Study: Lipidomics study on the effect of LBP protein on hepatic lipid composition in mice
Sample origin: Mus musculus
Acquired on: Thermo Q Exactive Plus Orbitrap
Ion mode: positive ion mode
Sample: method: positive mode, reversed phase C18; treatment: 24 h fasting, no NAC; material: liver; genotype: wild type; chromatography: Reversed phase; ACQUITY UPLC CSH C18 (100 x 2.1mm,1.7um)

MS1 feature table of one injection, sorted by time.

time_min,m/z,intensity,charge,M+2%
2.22,570.4559,8.9e5,-,-
2.24,341.3041,5.5e5,-,-
2.27,683.3660,4.1e6,-,-
2.27,328.3201,1.2e6,1,-
2.27,526.4300,1.1e6,1,-
2.27,498.2017,1.0e6,1,-
2.27,681.3425,7.9e5,-,-
2.29,659.2862,1.3e6,1,-
2.29,482.4029,8.2e5,1,-
2.29,725.4119,7.6e5,-,-
2.29,675.2599,6.8e5,-,-
2.29,497.1938,5.5e5,-,-
2.29,394.3670,5.3e5,-,-
2.29,700.3128,4.8e5,1,-
2.30,482.3595,5.0e6,1,5
2.30,532.3363,4.7e6,1,6
2.30,398.2615,2.0e6,1,-
2.30,506.3234,1.5e6,1,-
2.30,548.3111,8.1e5,1,-
2.30,504.3413,8.0e5,-,-
2.30,420.3096,6.3e5,-,-
2.30,502.3728,6.0e5,-,-
2.33,460.2679,1.3e6,-,-
2.33,438.3778,4.8e5,1,-
2.37,259.2050,5.0e5,-,-
2.39,438.2970,6.0e6,1,-
2.41,508.3754,4.3e6,1,-
2.41,412.2870,1.6e6,1,-
2.41,536.3699,1.5e6,1,-
2.41,734.5727,9.7e5,1,18
2.41,415.2105,8.3e5,-,-
2.41,762.6052,6.5e5,1,-
2.41,716.5511,5.3e5,1,16
2.44,739.5283,6.1e6,1,13
2.44,755.5021,2.4e6,1,15
2.44,738.5315,1.4e6,-,-
2.44,530.3572,7.6e5,1,-
2.44,754.5051,7.0e5,-,-
2.46,468.3076,7.1e6,1,4
2.46,620.4086,2.9e6,1,7
2.46,642.3905,2.1e6,1,10
2.46,464.3129,1.7e6,1,-
2.46,650.4385,1.0e6,-,-
2.46,534.4507,7.9e5,1,-
2.46,490.2896,4.8e5,1,-
2.48,446.4194,3.4e6,1,5
2.48,226.1460,9.8e5,1,-
2.48,672.5248,6.9e5,-,-
2.50,430.2335,7.0e6,1,5
2.50,429.2256,1.4e6,-,-
2.50,428.2180,9.1e5,-,-
2.50,446.3255,5.3e5,-,-
2.50,468.4019,4.9e5,-,-
2.52,424.3752,2.3e6,1,-
2.57,742.6120,7.5e5,1,-
2.57,628.4990,6.9e5,1,-
2.59,380.3488,1.8e6,1,-
2.59,902.8140,1.3e6,-,-
2.59,720.6303,9.3e5,1,-
2.59,584.4719,8.4e5,1,-
2.59,879.7396,5.3e5,1,-
2.61,542.3207,2.7e6,1,-
2.61,590.3212,1.2e6,1,12
2.61,566.3207,1.1e6,1,-
2.61,475.3865,8.8e5,-,-
2.61,483.0106,8.5e5,1,63
2.61,408.2920,7.9e5,1,-
2.61,370.4034,7.7e5,1,-
2.61,904.8275,6.0e5,1,-
2.61,928.8288,4.9e5,-,-
2.63,300.2889,1.6e6,1,-
2.63,435.3933,8.1e5,1,-
2.63,540.4455,6.0e5,1,-
2.63,376.0114,5.5e5,-,-
2.65,428.3725,5.1e6,-,-
2.65,308.0428,1.9e6,1,52
2.65,251.9804,7.1e5,-,-
2.65,490.4586,5.8e5,-,-
2.65,680.4793,5.4e5,-,-
2.68,881.7294,9.0e5,-,-
2.70,415.0415,3.8e6,1,59
2.72,1069.7147,4.9e6,1,14
2.72,543.3433,1.2e6,2,-
2.72,524.1424,1.0e6,-,-
2.72,644.3771,5.5e5,-,-
2.72,1138.7081,5.4e5,-,-
2.74,614.3394,2.9e6,1,-
2.74,627.4714,1.2e6,1,-
2.74,808.0325,1.1e6,2,-
2.74,369.3828,8.2e5,-,-
2.74,507.3634,7.6e5,-,-
2.76,614.3661,3.5e6,1,12
2.76,429.3761,1.6e6,-,-
2.76,608.3221,1.2e6,-,-
2.76,454.3882,8.6e5,-,-
2.76,354.3357,8.0e5,-,-
2.76,525.1503,6.2e5,-,-
2.76,452.3137,5.8e5,-,-
2.78,269.2256,1.1e7,1,-
2.78,314.3408,1.8e6,1,-
2.78,428.3152,1.5e6,1,-
2.78,506.3590,1.3e6,-,-
2.78,524.1607,1.0e6,-,-
2.78,524.5915,9.5e5,1,-
2.78,557.5601,9.4e5,-,-
2.78,287.2362,9.0e5,-,-
2.78,427.3024,8.9e5,-,-
2.78,301.2304,6.1e5,-,-
2.78,896.5711,6.0e5,-,-
2.78,837.7035,5.6e5,-,-
2.78,329.2466,5.3e5,-,-
2.81,582.4234,2.9e6,1,-
2.81,519.3248,2.4e6,-,-
2.81,487.2781,1.4e6,1,-
2.81,298.3460,1.3e6,1,-
2.81,1019.7025,1.2e6,1,-
2.81,524.5828,1.1e6,1,-
2.81,568.4075,8.0e5,-,-
2.81,532.3361,8.0e5,-,-
2.81,588.3411,6.4e5,-,-
2.83,663.4531,8.1e5,-,-
2.83,522.3208,5.1e5,-,-
2.85,1005.6867,5.3e6,1,19
2.85,543.3240,8.6e5,-,-
2.85,896.7679,5.5e5,1,-
2.87,550.3853,9.5e6,1,6
2.87,572.3672,3.9e6,1,-
2.87,1027.6681,1.0e6,1,-
2.87,884.6144,7.2e5,-,-
2.87,903.8179,6.7e5,-,-
2.87,501.2965,5.6e5,-,-
2.89,341.3040,5.3e6,1,-
2.89,1444.9535,2.2e6,1,32
2.89,583.4441,6.8e5,1,-
2.89,1001.5882,5.8e5,1,-
2.89,301.2255,5.4e5,-,-
2.91,464.3126,4.7e6,1,-
2.91,370.3669,2.2e6,1,-
2.91,985.6205,2.1e6,1,-
2.91,520.2797,1.2e6,1,-
2.91,284.3303,7.4e5,-,-
2.91,388.2869,7.1e5,-,-
2.91,310.3094,7.0e5,-,-
2.93,1466.9352,4.9e5,1,-
2.96,282.2208,1.3e6,1,-
2.96,566.2757,5.0e5,-,-
2.98,282.2783,1.5e6,-,-
2.98,396.3828,7.1e5,-,-
3.00,270.3148,1.0e6,1,-
3.00,382.3457,8.4e5,1,-
3.02,533.2787,1.1e6,-,-
3.04,508.3388,3.8e6,1,-
3.04,686.5733,1.4e6,1,14
3.04,530.4045,7.5e5,1,-
3.04,394.3307,7.3e5,-,-
3.04,848.7680,6.8e5,-,-
3.04,678.4692,6.2e5,1,-
3.07,716.5479,4.5e6,-,-
3.07,707.5025,4.5e6,1,12
3.07,733.5182,4.4e6,1,14
3.07,690.5322,4.4e6,-,-
3.07,709.5397,2.4e6,1,10
3.07,872.7683,1.3e6,-,-
3.07,353.2654,1.2e6,1,-
3.07,875.7871,1.2e6,-,-
3.07,414.3028,1.0e6,1,-
3.07,732.5214,1.0e6,-,-
3.07,706.5059,1.0e6,-,-
3.07,898.7830,8.8e5,-,-
3.07,712.5888,8.8e5,-,-
3.07,713.5847,8.8e5,1,-
3.07,508.3741,7.3e5,1,-
3.07,708.5430,6.4e5,-,-
3.07,725.5125,5.7e5,-,-
3.07,770.4352,5.0e5,1,-
3.09,713.5105,3.2e6,1,14
3.09,457.4719,1.4e6,1,-
3.09,437.1927,1.0e6,1,-
3.09,712.5139,7.6e5,-,-
3.11,729.4850,6.2e5,-,-
3.11,424.2816,4.9e5,-,-
3.15,1146.6472,4.9e5,-,-
3.17,698.3400,5.0e5,-,-
3.20,356.3514,1.9e6,1,-
3.20,758.5355,6.0e5,-,-
3.20,675.2638,4.8e5,1,-
3.22,743.5599,1.0e7,1,12
3.22,759.5338,2.8e6,1,14
3.22,742.5639,2.4e6,-,-
3.22,735.5554,1.3e6,1,-
3.22,416.3725,9.6e5,1,-
3.22,670.3086,9.4e5,1,-
3.22,739.5998,8.3e5,1,-
3.24,739.5261,2.8e6,1,17
3.24,532.3727,2.3e6,1,-
3.24,232.0610,1.1e6,-,-
3.24,761.5738,7.1e5,1,-
3.24,755.5001,6.1e5,1,-
3.24,738.6038,5.7e5,-,-
3.24,738.5303,5.5e5,-,-
3.27,504.3051,7.9e6,1,5
3.27,510.3910,6.0e6,1,5
3.27,454.2919,3.8e6,1,5
3.27,441.2515,3.1e6,1,-
3.27,765.5418,1.8e6,1,14
3.27,415.2357,1.4e6,-,-
3.27,520.2803,6.2e5,1,-
3.27,856.5701,5.1e5,-,-
3.29,379.2810,3.2e6,1,-
3.29,344.2609,3.0e6,1,-
3.29,480.3078,2.1e6,1,-
3.29,758.5685,1.6e6,1,-
3.29,786.5990,1.0e6,1,-
3.29,977.6556,5.2e5,1,-
3.31,806.5682,1.2e6,-,-
3.31,760.5812,1.1e6,-,-
3.31,947.6442,7.9e5,1,-
3.31,880.7425,7.6e5,-,-
3.31,478.2925,6.0e5,1,-
3.31,903.7399,5.9e5,-,-
3.31,878.7279,5.2e5,-,-
3.31,337.1663,5.0e5,-,-
3.33,969.7293,1.9e6,1,23
3.33,943.7131,1.8e6,1,23
3.33,502.2912,1.8e6,1,-
3.33,498.3448,1.4e6,1,-
3.33,543.3491,7.8e5,-,-
3.33,881.7528,7.2e5,-,-
3.33,854.5514,6.9e5,1,-
3.33,356.3148,6.6e5,1,-
3.35,488.3102,4.0e6,1,-
3.35,228.1954,9.1e5,-,-
3.35,476.2740,9.0e5,1,-
3.35,370.2765,6.8e5,1,-
3.35,576.3416,6.7e5,-,-
3.35,255.9435,5.4e5,-,-
3.35,838.5575,5.4e5,1,-
3.35,218.0453,5.0e5,-,-
3.35,266.1720,4.9e5,-,-
3.35,811.6027,4.9e5,1,-
3.37,408.3074,3.0e6,1,-
3.37,404.3149,1.7e6,1,-
3.37,426.2967,8.4e5,-,-
3.37,298.3460,7.1e5,1,-
3.37,250.1772,6.8e5,-,-
3.37,424.2814,6.5e5,1,-
3.37,807.5717,5.3e5,-,-
3.43,542.3207,6.2e6,1,-
3.43,590.3210,3.4e6,1,8
3.43,566.3204,2.9e6,1,-
3.43,468.3449,8.6e5,1,-
3.43,448.2786,5.9e5,1,-
3.46,782.5667,1.5e6,1,21
3.46,780.5502,1.5e6,1,-
3.46,879.7390,1.3e6,-,-
3.46,808.5807,1.3e6,1,-
3.46,534.2949,1.3e6,-,-
3.46,810.5984,1.0e6,-,-
3.46,828.5474,9.3e5,1,56
3.46,873.7718,9.0e5,-,-
3.46,804.5491,8.8e5,1,-
3.46,877.7246,8.8e5,-,-
3.46,895.7120,6.4e5,1,-
3.46,832.5779,6.3e5,1,-
3.46,905.7548,5.9e5,1,-
3.48,539.3481,2.6e6,1,-
3.48,517.3662,6.7e5,1,25
3.48,558.2943,5.4e5,1,-
3.57,398.4348,1.2e6,1,-
3.59,903.8179,6.3e5,-,-
3.62,565.3636,1.9e6,1,7
3.62,447.3360,5.9e5,1,-
3.62,543.3817,5.9e5,1,-
3.62,430.3309,5.1e5,1,-
3.62,852.5355,4.9e5,-,-
3.76,328.3203,7.8e5,1,-
3.85,343.2624,7.2e5,1,-
3.90,316.3084,5.6e5,2,-
3.94,552.4014,1.5e6,1,6
3.94,455.3334,1.2e6,1,4
4.01,904.8279,5.4e5,1,27
4.13,574.3824,1.0e6,1,-
4.13,547.3553,9.7e5,-,-
4.13,431.3119,6.8e5,1,-
4.15,812.5399,1.7e6,1,-
4.15,790.5576,1.4e6,-,-
4.15,423.3433,9.8e5,1,-
4.15,526.2917,7.7e5,1,-
4.15,719.5599,6.0e5,1,-
4.15,903.7397,5.8e5,-,-
4.18,510.3544,5.0e6,1,5
4.18,482.3231,3.2e6,1,5
4.18,454.2918,1.1e6,-,-
4.18,532.3362,7.6e5,1,-
4.18,255.9434,5.9e5,-,-
4.18,896.7684,5.2e5,-,-
4.18,502.2914,4.9e5,-,-
4.20,480.3077,5.4e5,1,-
4.25,536.3701,5.4e5,1,-
4.27,319.2623,8.3e5,1,-
4.29,518.3207,7.0e6,1,-
4.29,546.3518,3.2e6,-,-
4.29,542.3205,2.6e6,1,-
4.29,590.3207,1.4e6,1,6
4.29,566.3204,1.2e6,-,-
4.29,782.5679,8.7e5,1,-
4.29,780.5496,7.6e5,-,-
4.29,810.5253,7.3e5,1,-
4.29,860.5393,7.2e5,1,-
4.29,808.5810,6.6e5,1,-
4.29,836.5405,6.2e5,1,-
4.29,814.5568,5.8e5,1,-
4.32,558.4355,4.1e6,1,11
4.32,544.3380,1.8e6,1,-
4.32,879.7387,1.4e6,1,-
4.32,232.0609,1.2e6,1,-
4.32,877.7242,9.6e5,1,-
4.32,881.7528,8.6e5,-,-
4.32,806.5675,7.5e5,-,-
4.32,504.3049,6.5e5,1,-
4.32,810.5978,6.2e5,-,-
4.32,905.7544,6.0e5,1,-
4.34,975.7769,1.8e6,1,-
4.34,500.4664,9.0e5,1,-
4.34,786.5987,6.2e5,1,-
4.34,796.5098,5.5e5,1,-
4.36,520.3394,2.4e6,1,-
4.36,838.5575,1.1e6,1,-
4.36,522.3550,8.6e5,1,-
4.36,788.5426,7.3e5,1,-
4.39,746.5943,6.7e6,-,-
4.39,443.2671,6.2e6,1,3
4.39,496.3387,6.1e6,1,6
4.39,763.5646,4.2e6,1,14
4.39,765.6017,3.7e6,1,14
4.39,769.6427,1.6e6,1,-
4.39,568.3385,1.4e6,1,-
4.39,762.5666,9.7e5,-,-
4.39,760.6454,9.0e5,1,-
4.39,525.3735,8.7e5,1,-
4.39,764.6051,7.5e5,-,-
4.39,791.5613,7.0e5,1,-
4.39,503.3249,6.8e5,1,-
4.39,781.5774,5.8e5,-,-
4.41,485.5031,5.2e6,1,5
4.41,742.6361,4.8e6,1,11
4.41,381.2965,3.9e6,1,4
4.41,801.5748,3.4e6,1,10
4.41,716.4001,2.5e6,1,18
4.41,744.4330,1.2e6,1,22
4.41,484.2938,1.1e6,1,-
4.41,741.6396,9.8e5,-,-
4.41,758.5677,9.6e5,1,-
4.41,437.1924,6.9e5,-,-
4.41,359.3146,5.7e5,1,-
4.43,721.3554,2.8e6,1,19
4.43,557.4419,1.4e6,2,-
4.43,840.5722,8.7e5,1,17
4.43,737.3293,6.4e5,1,28
4.43,341.3040,5.2e5,1,-
4.45,769.5727,6.5e6,1,12
4.45,768.5773,1.5e6,-,-
4.45,785.5467,1.1e6,1,-
4.48,423.3357,6.4e5,-,-
4.48,854.5523,5.3e5,-,-
4.52,413.2652,4.6e6,1,4
4.55,391.2832,4.9e6,1,4
4.57,436.3411,1.3e6,1,-
4.66,312.3252,6.4e5,1,-
4.70,300.2711,1.6e6,1,6
4.70,295.2624,1.2e6,1,-
4.70,263.2363,7.6e5,1,-
4.70,538.4223,5.9e5,1,-
4.70,925.5183,5.5e5,1,13
4.70,312.2888,4.8e5,1,-
4.73,449.3517,1.3e6,1,-
4.82,755.5587,3.5e6,1,15
4.82,338.3406,1.6e6,1,-
4.82,480.2769,1.5e6,1,-
4.84,498.2873,1.5e6,1,-
4.84,738.5323,9.9e5,1,-
4.84,407.3846,8.4e5,1,-
4.84,781.5752,6.1e5,-,-
4.86,494.3593,8.3e5,1,-
4.88,666.3945,6.5e5,-,-
4.91,643.2914,8.6e6,1,7
4.91,665.3477,5.6e6,-,-
4.91,679.3627,2.7e6,-,-
4.91,681.3645,1.9e6,1,8
4.91,684.3183,1.7e6,1,7
4.91,680.3567,1.0e6,-,-
4.91,1263.5920,9.0e5,1,41
4.91,1258.6368,5.9e5,1,39
4.93,694.3987,7.2e6,1,11
4.93,1286.6689,1.2e6,1,40
4.93,460.2682,7.9e5,1,-
4.93,680.3846,7.8e5,-,-
4.93,759.5703,6.0e5,-,-
4.93,731.3924,5.8e5,1,19
4.96,659.2656,1.9e6,1,11
